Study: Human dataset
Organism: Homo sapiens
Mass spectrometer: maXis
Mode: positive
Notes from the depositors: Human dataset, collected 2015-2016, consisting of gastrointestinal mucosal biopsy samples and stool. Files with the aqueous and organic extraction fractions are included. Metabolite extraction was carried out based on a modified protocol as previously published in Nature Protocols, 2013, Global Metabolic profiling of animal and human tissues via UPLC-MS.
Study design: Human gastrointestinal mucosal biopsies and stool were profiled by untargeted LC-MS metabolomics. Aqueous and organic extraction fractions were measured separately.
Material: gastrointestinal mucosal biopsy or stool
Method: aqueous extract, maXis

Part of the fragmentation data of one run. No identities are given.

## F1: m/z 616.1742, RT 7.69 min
• x 616.175, I 999
• x 614.181, I 77
• x 602.143, I 36
• x 602.017, I 52
• x 558.167, I 220
• x 557.162, I 599
• x 555.169, I 33
• x 499.129, I 33
• x 498.153, I 72
• x 485.138, I 32

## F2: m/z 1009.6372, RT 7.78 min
• x 794.407, I 656
• x 326.173, I 549
• x 315.127, I 586
• x 314.116, I 561
• x 204.135, I 570
• x 200.101, I 468
• x 157.130, I 452
• x 136.074, I 774
• x 129.102, I 599
• x 120.080, I 999

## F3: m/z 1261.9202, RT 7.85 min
• x 907.487, I 619
• x 795.407, I 520
• x 794.405, I 631
• x 631.341, I 492
• x 454.229, I 577
• x 326.171, I 999
• x 315.126, I 766
• x 314.114, I 430
• x 183.148, I 529
• x 120.081, I 494

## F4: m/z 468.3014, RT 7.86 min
• x 468.308, I 119
• x 450.293, I 80
• x 347.936, I 51
• x 320.904, I 57
• x 285.241, I 53
• x 258.109, I 81
• x 184.073, I 999
• x 166.061, I 56
• x 125.001, I 126
• x 104.105, I 161

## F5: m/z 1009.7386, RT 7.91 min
• x 794.403, I 420
• x 326.172, I 328
• x 315.132, I 560
• x 284.197, I 350
• x 244.094, I 551
• x 204.137, I 421
• x 183.149, I 333
• x 136.076, I 428
• x 129.102, I 680
• x 120.079, I 999

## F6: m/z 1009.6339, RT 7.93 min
• x 794.408, I 648
• x 326.171, I 626
• x 315.128, I 899
• x 314.118, I 661
• x 284.197, I 692
• x 244.092, I 929
• x 185.128, I 646
• x 183.148, I 829
• x 136.075, I 744
• x 120.081, I 999

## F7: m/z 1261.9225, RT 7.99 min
• x 1020.577, I 621
• x 794.401, I 752
• x 327.172, I 575
• x 326.172, I 999
• x 315.128, I 759
• x 314.119, I 666
• x 204.133, I 836
• x 183.147, I 612
• x 136.076, I 841
• x 129.100, I 861

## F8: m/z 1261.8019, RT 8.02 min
• x 1020.573, I 519
• x 907.487, I 543
• x 794.396, I 530
• x 741.323, I 666
• x 455.232, I 461
• x 326.174, I 999
• x 314.114, I 919
• x 211.146, I 474
• x 204.136, I 440
• x 129.102, I 634

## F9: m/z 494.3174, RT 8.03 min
• x 453.268, I 108
• x 419.026, I 106
• x 360.775, I 102
• x 337.879, I 122
• x 335.976, I 108
• x 323.884, I 102
• x 311.965, I 105
• x 210.954, I 100
• x 184.074, I 999
• x 137.135, I 100

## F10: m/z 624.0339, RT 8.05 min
• x 624.032, I 27
• x 622.029, I 999
• x 558.016, I 41
• x 541.004, I 22
• x 540.005, I 118
• x 477.989, I 58
• x 475.993, I 34
• x 455.989, I 30
• x 415.969, I 23
• x 393.973, I 29

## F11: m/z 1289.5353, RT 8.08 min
• x 670.289, I 396
• x 669.308, I 752
• x 616.281, I 513
• x 598.265, I 633
• x 515.235, I 747
• x 386.190, I 745
• x 358.197, I 384
• x 273.106, I 463
• x 255.097, I 999
• x 126.054, I 493

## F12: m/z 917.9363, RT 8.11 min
• x 907.480, I 443
• x 794.402, I 376
• x 525.268, I 388
• x 244.094, I 628
• x 211.145, I 513
• x 204.136, I 421
• x 183.149, I 679
• x 136.074, I 999
• x 129.102, I 371
• x 120.080, I 537

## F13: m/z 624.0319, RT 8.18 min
• x 624.032, I 20
• x 622.029, I 999
• x 558.017, I 45
• x 541.007, I 20
• x 540.006, I 123
• x 477.988, I 55
• x 475.993, I 41
• x 455.986, I 32
• x 393.972, I 23

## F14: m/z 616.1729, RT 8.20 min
• x 616.175, I 999
• x 614.177, I 199
• x 559.154, I 117
• x 558.160, I 343
• x 557.163, I 462
• x 498.151, I 97
• x 486.091, I 73
• x 455.954, I 82
• x 286.946, I 72
• x 279.228, I 69

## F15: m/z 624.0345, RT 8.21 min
• x 624.034, I 34
• x 622.029, I 999
• x 558.018, I 45
• x 541.004, I 24
• x 540.005, I 150
• x 477.988, I 59
• x 475.992, I 31
• x 455.986, I 31
• x 393.969, I 37
• x 331.953, I 23

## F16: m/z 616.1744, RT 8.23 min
• x 616.172, I 999
• x 614.177, I 91
• x 558.167, I 85
• x 557.161, I 329
• x 553.833, I 67
• x 543.142, I 70
• x 540.010, I 75
• x 498.168, I 98
• x 255.071, I 60
• x 214.977, I 66

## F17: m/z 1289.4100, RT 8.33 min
• x 1043.061, I 412
• x 919.994, I 684
• x 919.438, I 349
• x 669.312, I 415
• x 515.227, I 371
• x 488.297, I 383
• x 386.192, I 999
• x 273.107, I 335
• x 255.098, I 462
• x 189.070, I 358

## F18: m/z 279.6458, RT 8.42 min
• x 210.965, I 245
• x 192.959, I 465
• x 184.073, I 999
• x 180.957, I 332
• x 162.947, I 675
• x 136.931, I 719
• x 124.998, I 192
• x 118.919, I 263
• x 112.992, I 519
• x 104.107, I 483

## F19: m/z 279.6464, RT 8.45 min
• x 192.956, I 274
• x 184.073, I 999
• x 180.957, I 290
• x 162.945, I 507
• x 156.889, I 158
• x 136.930, I 279
• x 124.999, I 197
• x 118.920, I 296
• x 112.991, I 448
• x 104.107, I 461

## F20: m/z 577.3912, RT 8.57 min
• x 577.389, I 999
• x 487.957, I 118
• x 434.094, I 147
• x 431.019, I 140
• x 401.129, I 129
• x 400.941, I 113
• x 383.450, I 113
• x 331.221, I 185
• x 313.206, I 194
• x 184.071, I 180

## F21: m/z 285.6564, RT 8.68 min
• x 210.969, I 300
• x 198.966, I 213
• x 184.072, I 999
• x 180.959, I 290
• x 166.058, I 273
• x 162.945, I 277
• x 136.932, I 193
• x 125.000, I 290
• x 118.924, I 231
• x 104.106, I 509

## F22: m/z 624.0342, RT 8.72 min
• x 624.034, I 30
• x 622.029, I 999
• x 558.017, I 44
• x 540.005, I 125
• x 477.989, I 45
• x 475.992, I 27
• x 455.988, I 27
• x 413.976, I 25
• x 393.971, I 22

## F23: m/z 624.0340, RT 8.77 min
• x 624.034, I 27
• x 622.029, I 999
• x 558.016, I 37
• x 541.006, I 21
• x 540.005, I 106
• x 477.991, I 38
• x 475.993, I 25
• x 455.987, I 25
• x 393.969, I 26

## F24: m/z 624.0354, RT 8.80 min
• x 624.030, I 32
• x 622.029, I 999
• x 558.017, I 43
• x 540.004, I 123
• x 477.988, I 55
• x 475.990, I 24
• x 393.969, I 31
• x 331.952, I 22

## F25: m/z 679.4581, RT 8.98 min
• x 679.458, I 999
• x 622.028, I 280
• x 609.300, I 139
• x 559.882, I 162
• x 532.217, I 141
• x 426.954, I 154
• x 225.021, I 137
• x 218.037, I 133
• x 146.983, I 150
• x 120.083, I 147

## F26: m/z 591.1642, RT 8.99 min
• x 486.714, I 680
• x 482.906, I 638
• x 417.780, I 663
• x 342.037, I 663
• x 339.222, I 814
• x 293.937, I 604
• x 281.157, I 999
• x 229.130, I 789
• x 184.076, I 797
• x 104.108, I 907

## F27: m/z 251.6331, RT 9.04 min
• x 240.200, I 67
• x 224.989, I 71
• x 212.977, I 71
• x 175.957, I 88
• x 174.947, I 105
• x 172.948, I 144
• x 154.940, I 259
• x 136.930, I 999
• x 118.919, I 589
• x 111.054, I 67

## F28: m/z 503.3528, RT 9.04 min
• x 503.353, I 999
• x 459.247, I 112
• x 443.250, I 103
• x 396.023, I 86
• x 365.310, I 85
• x 339.292, I 105
• x 295.129, I 77
• x 274.173, I 83
• x 255.062, I 74
• x 104.110, I 112

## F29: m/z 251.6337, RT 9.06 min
• x 207.984, I 149
• x 201.955, I 149
• x 180.957, I 129
• x 174.945, I 144
• x 172.954, I 301
• x 161.126, I 114
• x 154.943, I 345
• x 136.932, I 999
• x 118.921, I 627
• x 102.928, I 218

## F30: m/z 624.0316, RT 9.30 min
• x 624.032, I 28
• x 622.029, I 999
• x 558.013, I 38
• x 540.006, I 105
• x 477.990, I 47
• x 475.996, I 24
• x 455.986, I 27
• x 413.975, I 23
• x 393.971, I 28
• x 331.954, I 23
